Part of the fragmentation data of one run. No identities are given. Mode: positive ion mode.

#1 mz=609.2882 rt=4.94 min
99.0443	247
111.0786	257
171.0976	250
177.0866	259
209.0755	457
223.1369	316
279.1608	283
353.1837	245
391.2037	306
421.1881	368
423.1998	346
435.2004	243
607.3522	542
609.2863	999

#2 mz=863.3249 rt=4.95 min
119.0835	177
137.0577	289
145.0284	551
146.0277	149
149.0615	125
177.0556	999
201.0471	158
203.1050	151
213.1234	179
377.2044	123
479.2102	122
611.3091	128
860.5772	130
861.4966	289

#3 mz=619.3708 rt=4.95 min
125.0975	282
128.0593	169
133.1027	211
161.0958	153
171.1047	158
191.1075	226
227.1288	301
311.1461	156
393.2223	240
416.2595	164
435.2422	191
616.3535	166
617.3664	652
619.3798	999

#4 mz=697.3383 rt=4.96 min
99.0450	214
107.0880	247
109.0619	222
125.0576	235
125.0948	310
135.0829	226
187.0731	214
227.1245	327
265.1422	258
509.2350	270
695.2906	306
695.3661	499
695.4122	383
697.3452	999

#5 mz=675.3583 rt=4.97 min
93.0699	399
107.0857	465
125.0977	425
133.1020	442
145.1009	481
171.1037	999
197.1215	656
207.0923	383
227.1270	752
351.2112	396
411.2014	422
469.2357	383
470.2456	429
673.3517	607

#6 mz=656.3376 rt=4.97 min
151.0744	479
155.1065	525
211.0931	957
227.1302	563
437.2182	999
451.2368	497
467.2206	891
468.2387	544
493.2408	586
497.2765	525
609.3217	577
653.3500	980
654.3303	643
656.3328	680

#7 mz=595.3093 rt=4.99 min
105.0720	188
125.0998	180
171.1026	222
177.0863	227
209.0792	312
227.1281	259
351.2147	250
377.1949	190
379.1986	212
409.2097	218
435.1940	176
435.2096	233
593.3318	498
595.3145	999

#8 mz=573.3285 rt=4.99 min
95.0882	286
123.0805	438
139.0817	301
171.1039	976
227.1256	999
245.1363	414
313.1490	289
335.1831	286
351.1690	286
369.2278	312
385.2187	317
445.2764	317
571.3226	388
571.3533	454

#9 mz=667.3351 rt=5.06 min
131.0860	260
163.1090	245
184.0732	271
249.1456	207
251.1252	207
267.1191	209
423.1973	262
479.2222	232
493.2418	269
664.3329	205
665.3367	353
665.3699	304
665.4151	263
667.3275	999

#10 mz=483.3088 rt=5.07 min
117.0661	180
121.0973	158
145.1028	172
169.1014	177
173.0975	207
185.0973	164
217.1473	169
222.1592	199
228.1311	169
231.1080	234
241.1259	215
315.6803	191
447.2254	180
483.3053	999

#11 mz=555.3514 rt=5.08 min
117.0695	905
121.0648	650
125.0980	784
129.0649	798
157.1008	650
171.1033	852
173.1321	831
191.1422	919
227.1262	925
245.1367	986
261.1116	684
553.3057	845
553.3115	999
555.3434	718

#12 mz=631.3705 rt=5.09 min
119.0858	512
171.1004	562
173.0946	818
209.1171	557
227.1288	688
228.1311	603
249.1387	527
335.1714	613
349.1990	582
388.2385	522
419.2370	999
446.2142	537
629.3448	608
629.3959	588

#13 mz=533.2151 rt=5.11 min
107.0507	324
107.0866	284
151.0758	425
167.0722	633
181.0798	330
189.0808	275
191.1048	516
277.1801	651
295.1317	419
333.2010	354
435.2697	306
515.2985	287
531.2930	810
531.3600	999

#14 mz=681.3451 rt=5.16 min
159.0789	79
167.1054	95
184.0712	187
227.1269	173
267.1195	193
337.2380	78
437.2094	181
493.2395	215
493.3131	83
494.2411	131
678.4053	81
679.3293	128
679.4091	229
681.3429	999

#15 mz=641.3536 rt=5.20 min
153.0973	911
166.0992	484
171.1013	608
189.1266	551
192.1082	505
199.1502	556
227.0519	484
227.1270	973
257.1565	747
259.1758	530
401.2012	546
437.2198	566
623.3532	639
639.3419	999

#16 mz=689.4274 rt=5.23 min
105.0689	640
107.0837	467
139.0753	463
151.0735	463
171.1127	575
184.0697	593
211.0937	627
233.1266	575
263.1219	519
265.1506	683
375.2112	593
687.3983	787
687.4207	800
689.4268	999

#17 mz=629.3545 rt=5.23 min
97.0987	416
123.0808	462
125.0956	500
135.0852	462
143.1001	458
191.1143	430
227.1328	772
233.1091	412
277.1752	638
333.2083	407
411.2516	421
609.3423	527
626.3277	449
627.3452	999

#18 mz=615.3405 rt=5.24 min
107.0897	416
119.0816	366
133.0974	397
171.1028	448
227.1300	999
239.1259	687
241.1549	343
245.0753	315
401.2183	378
409.2231	337
427.2274	397
612.3361	479
613.3295	353
615.3464	974

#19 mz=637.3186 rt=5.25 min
105.0714	208
107.0863	135
133.1022	153
149.0963	168
201.1283	172
321.2086	136
335.2262	173
377.1905	138
419.2400	180
449.2088	222
463.2401	148
469.3210	148
635.3781	185
637.3210	999

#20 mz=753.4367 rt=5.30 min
97.1007	119
111.0790	209
155.1114	127
213.1083	153
227.1309	252
249.1507	166
353.2303	243
551.3513	139
565.3377	139
567.2920	132
749.3856	164
750.4229	157
751.4219	313
753.4393	999

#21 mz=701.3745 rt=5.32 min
107.0841	372
117.0692	199
135.0789	255
173.1329	210
184.0719	345
211.1403	222
227.1250	205
253.1272	195
335.1903	197
377.1884	230
697.4114	238
698.4191	259
699.4137	286
701.3751	999

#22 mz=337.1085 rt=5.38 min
105.0338	133
105.0700	131
111.9711	97
125.0893	84
129.0724	100
131.0316	87
144.0927	95
160.9873	106
161.0226	93
162.0157	97
179.1161	100
233.1589	86
335.1880	144
337.1036	999

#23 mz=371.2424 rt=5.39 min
59.9962	99
105.0314	476
116.0731	92
131.0794	120
149.0590	999
153.0274	99
157.0656	126
167.1018	131
177.1734	97
178.9990	131
261.1891	99
283.1201	95
307.1292	104
312.1993	95

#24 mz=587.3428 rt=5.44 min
107.0843	494
109.1022	377
125.0962	519
135.0787	311
171.0999	611
227.1299	999
337.1021	344
397.2220	494
399.2365	744
401.2352	372
569.3256	339
585.3557	450
587.3397	674
587.3466	461

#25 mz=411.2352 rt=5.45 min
135.0911	120
143.0870	161
161.1032	111
167.0862	101
170.0758	103
170.1051	124
171.0444	141
173.0710	107
199.0833	105
205.1297	107
229.0506	135
230.0569	186
339.2296	105
411.2331	999

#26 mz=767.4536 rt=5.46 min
121.1015	131
153.0939	120
157.0968	118
171.1024	152
251.1222	124
353.2310	141
411.2328	105
579.3422	242
749.4019	130
749.4407	114
763.4151	134
764.4193	167
765.4208	264
767.4469	999

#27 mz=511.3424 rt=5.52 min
107.0863	253
111.0780	289
163.0704	230
189.1280	242
209.1192	212
261.1054	215
262.1184	271
265.1355	221
309.1748	292
341.1740	245
371.2924	212
509.2794	245
509.3259	530
511.3397	999

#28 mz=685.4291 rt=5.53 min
109.0999	102
119.0874	128
159.1203	96
175.0705	93
189.0958	107
211.1658	107
501.2938	104
511.3284	108
517.2930	95
665.4047	104
682.3499	117
682.3821	131
683.4041	230
685.4285	999

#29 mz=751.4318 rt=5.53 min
132.0876	463
175.1151	385
193.1192	402
209.1231	398
227.1267	445
493.3190	393
517.3181	489
563.3234	567
577.3378	402
729.3932	419
747.4373	441
748.4360	419
749.4064	999
749.4639	787

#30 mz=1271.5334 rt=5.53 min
159.0807	190
283.1470	186
299.1682	149
319.1911	171
331.2803	169
591.3603	143
649.3434	177
658.3759	145
677.3810	177
1092.4805	214
1151.4893	270
1153.4884	149
1211.5077	324
1271.5281	999

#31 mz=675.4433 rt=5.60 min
105.0676	642
107.0867	688
131.0845	731
159.1166	647
181.1018	620
187.1153	867
199.1133	620
201.1319	626
295.1702	699
321.2183	642
467.3155	647
491.3146	962
673.3800	678
673.4213	999

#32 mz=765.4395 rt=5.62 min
111.0841	165
171.1042	154
211.0936	223
227.1227	175
351.2101	207
354.2322	98
437.2156	142
453.2181	128
474.2520	101
577.3341	232
578.3298	116
579.3579	168
763.4334	191
765.4387	999

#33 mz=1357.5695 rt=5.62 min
347.1903	132
615.3199	139
667.3421	153
667.4193	139
677.4075	149
679.4045	134
680.4128	192
683.3215	134
697.4240	136
705.4059	172
797.8456	136
1237.5392	163
1297.5897	283
1357.5627	999

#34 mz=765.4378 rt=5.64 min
97.1026	111
122.1027	107
147.1186	103
171.1011	115
211.0911	112
225.1131	96
227.1245	238
351.2097	276
409.1973	131
437.2181	150
577.3293	418
579.3506	222
763.4088	207
765.4351	999

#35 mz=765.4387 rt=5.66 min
211.1139	91
227.1270	196
245.1464	133
285.1414	107
331.9376	97
351.2139	99
421.2180	97
437.2115	241
575.3046	95
576.3253	99
577.3387	412
762.4208	139
763.4347	157
765.4346	999

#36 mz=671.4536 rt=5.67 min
145.1040	143
163.1084	137
177.1299	111
185.1315	112
211.1129	101
225.1618	139
283.1657	99
331.1891	184
333.2000	144
381.2236	108
466.2663	104
485.2738	117
669.3900	221
671.4475	999

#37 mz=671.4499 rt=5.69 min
107.0847	149
121.0995	102
147.1202	93
151.1119	125
159.1148	118
177.1293	109
191.1074	107
209.1324	140
213.1284	105
215.1465	121
333.2122	93
349.2049	89
669.3909	159
671.4503	999

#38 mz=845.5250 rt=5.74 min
111.0431	123
184.0753	116
235.1398	109
271.1558	86
293.1711	168
415.2156	90
417.2506	87
493.3289	91
519.2882	89
567.3251	108
639.4244	89
842.5016	96
843.4857	141
845.5232	999

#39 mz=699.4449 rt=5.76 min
125.0986	30
145.0988	24
165.0931	34
189.1265	24
211.0946	32
245.1438	25
277.1803	28
331.1926	23
401.2313	24
511.3400	70
681.4296	56
696.4207	31
697.4245	49
699.4443	999

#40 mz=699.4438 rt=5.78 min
97.1057	21
145.0988	23
195.1007	27
223.1451	25
227.1288	34
339.2232	24
365.1362	31
511.3367	40
512.3467	22
681.4337	32
682.4409	34
696.4062	22
697.4194	111
699.4442	999

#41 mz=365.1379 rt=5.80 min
93.0813	56
105.0330	215
129.0542	60
174.0115	56
175.0439	71
183.2054	56
183.9004	62
188.1528	56
227.0839	56
234.1344	62
274.1684	68
283.7426	59
359.3849	56
365.1351	999

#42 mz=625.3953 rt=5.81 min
157.1018	456
183.1210	548
187.1114	466
203.1430	451
211.1125	436
213.1108	430
223.1488	456
229.1582	517
247.1475	451
269.1491	482
281.1361	763
365.1364	999
623.3658	441
623.3843	651

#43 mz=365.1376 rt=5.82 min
62.9472	97
86.9565	82
93.0698	97
107.0501	82
107.0893	88
128.0622	78
165.0211	92
184.1162	82
187.0036	80
227.0300	100
255.0554	80
281.2094	78
363.2461	78
365.1368	999

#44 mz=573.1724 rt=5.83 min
109.1016	38
135.0797	35
139.0698	35
215.1339	36
227.1356	56
233.0751	48
234.1088	38
373.2371	36
381.1030	35
417.2476	41
434.2594	35
571.3305	89
571.3719	50
573.1727	999

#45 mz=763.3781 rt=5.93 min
146.9812	112
171.1018	21
203.0438	54
221.0542	58
227.1325	21
321.1434	242
322.1433	34
365.1360	116
366.1391	44
421.2330	999
422.2377	225
423.2437	32

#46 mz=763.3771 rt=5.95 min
146.9823	80
151.1150	50
184.0751	58
203.0452	50
221.0568	81
321.1451	194
321.1945	51
322.1506	64
365.1344	222
419.1907	80
421.2318	999
422.2327	173
423.2565	73
761.4144	68

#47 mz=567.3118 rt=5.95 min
97.0990	308
107.0827	360
133.1011	267
163.0744	390
171.1020	312
175.1064	282
175.1520	260
195.1808	293
197.0790	312
211.0952	297
365.1340	401
379.2168	438
565.3605	330
567.3170	999

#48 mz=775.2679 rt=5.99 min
125.0994	87
147.1146	62
163.0739	85
227.1237	66
253.1064	66
277.1597	63
355.2396	66
365.1368	999
366.1409	316
431.2754	76
433.2618	65
435.2671	108
437.2983	67
772.4398	65

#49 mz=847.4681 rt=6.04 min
171.1005	78
191.1096	83
347.0969	83
365.1326	113
405.1418	85
429.1682	116
497.3044	99
591.2214	272
659.3642	138
660.3674	90
685.4131	91
686.4181	87
845.4998	96
847.4661	999

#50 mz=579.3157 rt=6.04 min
209.0730	186
227.1260	132
267.1550	165
281.1353	124
365.1425	140
375.2108	115
379.2025	145
391.2080	338
393.2190	185
561.3151	120
576.3376	198
576.3682	198
577.3404	374
579.3159	999

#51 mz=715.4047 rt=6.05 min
171.0984	110
195.1391	113
199.0921	113
213.1230	97
313.2758	137
355.2097	100
365.1316	95
401.2281	108
455.3736	999
456.3744	301
539.3269	114
711.4865	110
712.4358	98
713.4253	187

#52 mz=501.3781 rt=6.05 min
62.9788	564
125.0969	657
171.1045	999
189.1609	897
227.1237	712
229.1100	592
232.9192	555
254.2117	574
265.2055	546
271.1382	712
281.1464	666
333.1635	574
483.3394	879
499.3141	712

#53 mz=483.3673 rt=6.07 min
102.0549	658
106.0710	670
119.0861	635
127.0359	658
128.0627	635
133.1009	999
146.0733	646
152.9831	635
199.0582	705
205.1042	623
219.1186	658
227.1228	858
305.2350	635
427.2823	870

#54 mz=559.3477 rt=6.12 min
125.0961	349
157.1024	302
171.1000	290
201.1647	328
227.1259	999
283.1480	398
283.2218	889
301.1396	279
301.1445	238
371.2400	482
397.2205	430
415.2357	244
557.3370	250
559.3528	654

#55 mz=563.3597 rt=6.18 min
125.0935	22
184.0731	22
245.1349	20
265.1379	26
267.1173	27
335.1884	25
351.1693	22
365.1338	21
377.2200	22
405.2693	23
505.2990	21
547.3538	25
561.3394	113
563.3595	999

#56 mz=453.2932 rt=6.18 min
149.1025	52
149.1584	30
155.1031	28
157.0382	27
165.1770	30
202.1279	27
227.2278	27
295.1425	30
347.1644	27
354.3480	32
407.3180	33
419.3100	28
451.3055	83
453.2930	999

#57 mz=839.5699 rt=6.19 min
189.1189	21
223.1441	32
245.1409	27
273.1356	18
347.1755	21
463.2186	19
467.2888	20
509.2944	19
519.3333	20
607.3043	19
684.3980	20
837.4459	22
837.5439	29
839.5696	999

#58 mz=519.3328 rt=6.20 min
133.0950	13
167.1122	14
168.1047	18
171.1253	13
177.1126	19
227.1287	27
245.1364	17
481.3471	29
482.3561	14
516.3632	17
517.3160	52
517.3241	22
517.3785	57
519.3325	999

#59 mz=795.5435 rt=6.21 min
121.1020	16
159.0813	19
264.8331	13
323.2191	21
333.1961	15
361.1970	12
379.1458	13
417.2949	13
453.2942	17
768.9572	16
791.4346	15
793.4753	30
793.5093	27
795.5425	999

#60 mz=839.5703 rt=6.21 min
109.1050	14
147.1159	15
233.1547	16
245.1299	19
299.1587	14
365.1359	15
413.2627	17
441.3493	20
451.2966	15
469.2890	17
475.2705	16
563.3425	17
837.5442	27
839.5709	999

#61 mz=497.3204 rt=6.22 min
107.0837	22
149.0954	12
173.1223	11
181.0856	11
221.1349	14
227.1278	14
319.2325	11
397.2644	10
479.3692	13
481.2805	11
494.8213	14
495.2974	17
495.3385	13
497.3202	999

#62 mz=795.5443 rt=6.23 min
159.0808	13
184.0753	11
194.1294	11
293.2173	11
294.2110	14
463.2992	14
467.2808	13
469.2342	10
554.3552	11
620.3298	11
738.4740	11
793.4833	30
793.5412	14
795.5434	999

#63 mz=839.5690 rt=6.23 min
121.0593	19
149.1267	19
177.0916	16
177.1207	24
227.1258	27
275.2048	17
352.1732	16
414.1674	15
627.3951	20
822.5000	16
837.4283	21
837.5262	47
837.5684	26
839.5720	999

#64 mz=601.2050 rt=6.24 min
105.0331	79
145.1009	31
149.0633	33
207.1055	31
233.0795	492
234.0806	58
261.1096	56
381.0934	341
382.0984	75
421.1240	50
479.1661	249
480.1710	97
599.3530	39
601.2054	999

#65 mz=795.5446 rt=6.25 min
119.0873	11
159.1133	11
184.0746	23
227.1201	12
267.1161	11
281.1554	10
451.3222	13
453.3002	11
473.3026	11
792.3405	12
793.4489	16
793.4821	36
793.5441	13
795.5441	999

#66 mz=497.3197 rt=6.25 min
175.1467	18
188.1067	20
205.1212	21
281.1630	16
293.0830	18
337.2712	25
479.3808	20
480.3818	19
481.3673	16
494.2908	17
494.3312	21
495.3349	50
495.3592	26
497.3196	999

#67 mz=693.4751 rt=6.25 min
97.1043	24
123.0840	33
131.0863	27
155.1019	25
171.0967	24
184.0733	109
185.0806	34
505.3001	23
507.3112	25
509.3942	23
578.3451	26
691.4146	62
691.4507	53
693.4758	999

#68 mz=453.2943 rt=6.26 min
48.0091	12
102.0671	22
139.1098	12
155.1093	15
169.0882	12
177.1141	12
183.0818	12
314.1489	12
371.0778	11
411.2888	11
437.3092	16
450.2794	29
451.2954	30
453.2933	999

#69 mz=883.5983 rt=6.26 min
125.0989	9
139.0793	9
201.1229	11
246.1105	13
263.1758	9
289.1699	10
306.8228	9
331.2282	14
375.2030	11
637.3675	9
796.5551	9
880.5380	27
881.5477	16
883.5981	999

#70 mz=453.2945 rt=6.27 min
102.0671	28
107.0869	14
121.0974	18
123.0407	15
135.0799	16
167.1045	16
185.1339	14
245.0791	16
306.1858	13
340.2052	17
435.3185	23
451.3027	18
451.3429	16
453.2948	999

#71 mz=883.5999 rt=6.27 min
151.1131	9
202.1281	9
259.1431	10
289.1730	12
293.2348	10
327.6698	10
415.2058	10
505.3336	12
568.3309	9
579.3597	9
592.3445	9
880.5645	13
881.5342	25
883.5989	999

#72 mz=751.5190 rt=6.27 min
109.0635	10
123.0782	11
171.0643	10
171.0954	11
283.0099	10
301.1788	9
397.2366	10
409.2814	9
425.2124	9
497.3797	10
596.3293	9
748.5109	13
749.4448	29
751.5184	999

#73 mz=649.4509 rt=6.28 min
105.0725	26
125.0931	27
147.1125	21
191.1351	22
277.2128	22
365.1266	26
506.2694	23
519.3317	25
587.4056	23
632.3776	21
633.3898	24
646.3923	26
647.4067	78
649.4498	999

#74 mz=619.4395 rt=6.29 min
123.0782	8
123.1201	11
169.1009	7
177.1577	9
289.1848	7
309.2063	8
321.2466	11
432.2361	8
463.3057	7
601.3886	7
617.3719	16
617.4070	10
617.8083	10
619.4400	999

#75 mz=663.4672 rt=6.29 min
125.0001	7
135.0799	9
161.1292	9
184.0738	42
185.0772	9
229.1203	7
257.1496	8
273.1379	7
366.1387	7
545.3373	7
660.3998	9
661.4045	12
661.4487	20
663.4662	999

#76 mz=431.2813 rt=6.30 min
102.0712	25
116.0646	26
123.0826	22
147.1144	30
211.1369	27
219.8024	22
253.2005	27
305.2263	22
365.1342	36
406.2557	24
411.3658	34
428.2626	21
429.3225	101
431.2807	999

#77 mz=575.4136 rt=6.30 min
105.0782	8
119.0841	10
125.0951	8
171.0960	9
191.1062	8
211.1976	10
235.1277	12
367.2801	8
377.2009	10
389.2175	8
402.2538	13
573.3208	11
573.3886	30
575.4132	999

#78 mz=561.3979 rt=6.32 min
131.0612	20
154.0969	20
165.0865	21
189.1697	20
249.1447	22
267.1501	21
377.2277	28
403.2323	27
417.2583	20
423.3363	20
547.3624	34
559.3232	46
559.3569	30
561.3967	999

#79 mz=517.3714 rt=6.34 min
119.0547	20
173.1288	31
227.1324	25
233.1164	27
254.1069	20
325.0365	19
333.1234	21
343.9746	19
382.2027	19
432.5294	19
459.2874	18
514.3622	23
515.3713	98
517.3695	999

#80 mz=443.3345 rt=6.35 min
95.0853	77
133.0996	35
137.9700	32
145.1257	33
161.1244	48
171.1134	38
191.0995	58
222.0513	32
229.1533	31
285.2050	31
292.2189	29
328.1232	46
441.3195	65
443.3331	999

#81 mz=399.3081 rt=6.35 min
48.0035	41
69.0618	45
73.0745	43
161.1488	44
167.1018	41
173.1366	45
188.1802	44
189.1295	45
237.2098	42
253.1980	43
277.2490	46
346.0984	41
397.2926	53
399.3079	999

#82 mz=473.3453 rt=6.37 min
92.9434	19
108.0876	20
132.0922	19
132.1174	21
133.0974	28
155.7999	19
175.1116	20
175.8870	19
209.0388	18
215.1446	25
215.9925	19
291.2138	32
471.2973	28
473.3446	999

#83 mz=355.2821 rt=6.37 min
119.0900	121
120.9980	88
135.1145	95
137.0258	123
149.0978	117
170.1047	108
187.1507	88
209.0503	86
225.0542	84
238.0362	95
250.7867	99
300.8993	86
335.1700	95
355.2802	999

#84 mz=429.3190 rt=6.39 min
49.0619	25
91.0518	27
121.0965	35
145.1018	25
159.1108	40
192.0681	29
220.1356	39
228.1192	28
229.1535	43
235.1307	26
244.1741	26
262.1318	28
346.2392	26
429.3194	999

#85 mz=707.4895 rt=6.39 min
125.0974	9
134.1041	8
135.0832	12
165.0897	12
184.0728	15
227.1298	14
267.1559	8
291.1953	11
309.2238	12
661.4474	10
704.4256	9
705.4182	15
705.4620	11
707.4922	999

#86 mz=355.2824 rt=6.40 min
93.0738	107
95.0815	92
107.0812	79
119.0809	95
137.0560	78
170.2059	65
178.1691	78
190.9784	66
195.1142	75
209.0567	62
255.1828	72
353.2028	78
353.2704	60
355.2811	999

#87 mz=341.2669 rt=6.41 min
68.9446	118
69.0702	90
87.9403	77
91.0553	83
117.0758	79
151.0735	85
163.0738	81
185.0973	97
200.0923	92
213.1586	86
240.2380	79
332.1302	85
339.2195	118
341.2645	999

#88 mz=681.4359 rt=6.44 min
125.0019	52
184.0727	425
185.0764	49
211.0950	53
228.1277	69
325.1965	77
377.2254	54
493.3261	103
494.3368	64
677.4926	52
678.4267	76
678.4728	124
679.4268	256
681.4342	999

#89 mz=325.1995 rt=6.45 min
84.0040	116
91.0532	98
94.0410	107
97.0418	116
112.9388	102
119.0849	88
166.0776	98
183.1299	130
187.1149	133
220.1410	100
260.8803	105
269.1299	130
309.2197	121
325.1975	999

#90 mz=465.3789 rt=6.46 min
102.0884	154
117.0733	169
121.0639	163
123.0426	166
163.0777	169
175.1475	256
209.1059	184
233.0705	157
279.1191	178
311.2940	999
328.3226	265
368.3512	527
393.3260	169
463.2984	338

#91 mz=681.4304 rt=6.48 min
133.1026	88
163.1185	102
171.1027	96
184.0739	337
227.1285	159
355.2780	122
356.2795	89
493.3277	109
663.4144	141
668.4335	88
678.4230	162
678.4760	120
679.4288	306
681.4325	999

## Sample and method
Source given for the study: Homo sapiens
MS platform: maXis
Study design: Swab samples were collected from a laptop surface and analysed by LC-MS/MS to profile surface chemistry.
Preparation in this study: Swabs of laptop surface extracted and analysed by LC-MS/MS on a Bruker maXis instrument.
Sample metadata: material: laptop surface swab; setting: laptop surface; reinjection: yes
Project: laptop v3
Keywords: Laptop
MassIVE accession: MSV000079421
